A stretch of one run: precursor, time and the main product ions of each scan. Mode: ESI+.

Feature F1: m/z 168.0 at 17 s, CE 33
BIG PEAKS, > 40 %: 150.0, 151.2. MID-SIZE PEAKS, 10–40 %: 120.9, 122.0, 149.1. SMALL PEAKS, ≤ 10 %: 107.1, 123.0, 124.9, 131.9, 134.9, 136.2, 139.0, 139.9, 167.9.

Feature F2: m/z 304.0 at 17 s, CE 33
BIG PEAKS, > 40 %: 286.8. MID-SIZE PEAKS, 10–40 %: 199.2. SMALL PEAKS, ≤ 10 %: 285.5.

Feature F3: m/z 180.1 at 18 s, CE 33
BIG PEAKS, > 40 %: 133.0, 134.1, 163.1. MID-SIZE PEAKS, 10–40 %: 135.1, 160.9, 161.9. SMALL PEAKS, ≤ 10 %: 123.0, 132.0, 146.8, 151.0, 180.1.

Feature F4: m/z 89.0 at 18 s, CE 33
BIG PEAKS, > 40 %: 88.9. MID-SIZE PEAKS, 10–40 %: 60.8.

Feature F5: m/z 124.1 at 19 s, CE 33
BIG PEAKS, > 40 %: 107.0. MID-SIZE PEAKS, 10–40 %: 124.0. SMALL PEAKS, ≤ 10 %: 67.9, 78.8, 94.8, 106.0.

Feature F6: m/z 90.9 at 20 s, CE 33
BIG PEAKS, > 40 %: 90.8. MID-SIZE PEAKS, 10–40 %: 72.9. SMALL PEAKS, ≤ 10 %: 60.9, 61.9.

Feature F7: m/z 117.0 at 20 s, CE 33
BIG PEAKS, > 40 %: 60.8, 83.9, 99.0, 116.9. MID-SIZE PEAKS, 10–40 %: 85.0, 97.9, 100.0. SMALL PEAKS, ≤ 10 %: 58.9, 70.0, 71.0, 72.0, 72.9, 73.8, 74.8, 86.1, 87.9, 89.0.

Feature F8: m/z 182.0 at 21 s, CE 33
BIG PEAKS, > 40 %: 133.0, 134.0, 135.0. MID-SIZE PEAKS, 10–40 %: 163.9. SMALL PEAKS, ≤ 10 %: 136.1, 162.0, 163.0, 165.1.

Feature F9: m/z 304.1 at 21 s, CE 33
BIG PEAKS, > 40 %: 286.9. MID-SIZE PEAKS, 10–40 %: 199.1. SMALL PEAKS, ≤ 10 %: 285.4.

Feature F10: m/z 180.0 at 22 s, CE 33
BIG PEAKS, > 40 %: 133.1, 134.1, 163.0. MID-SIZE PEAKS, 10–40 %: 135.0, 162.0. SMALL PEAKS, ≤ 10 %: 123.0, 132.2, 147.0, 150.9, 152.0, 160.9, 180.1.

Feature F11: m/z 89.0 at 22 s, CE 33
BIG PEAKS, > 40 %: 88.9. MID-SIZE PEAKS, 10–40 %: 60.8. SMALL PEAKS, ≤ 10 %: 71.0.

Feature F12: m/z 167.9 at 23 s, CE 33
BIG PEAKS, > 40 %: 149.9, 151.0. MID-SIZE PEAKS, 10–40 %: 121.0, 122.0, 140.0, 148.9. SMALL PEAKS, ≤ 10 %: 106.9, 111.0, 123.1, 125.1, 130.2, 131.0, 132.1, 134.8, 136.0, 139.1, 168.1.

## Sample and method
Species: Nicotiana tabacum
Material: leaf
Strain: White Burley
Method: LC-MS positive ion mode, Thermo LTQ
Title: M-CMV infected Nicotiana tabacum
Repository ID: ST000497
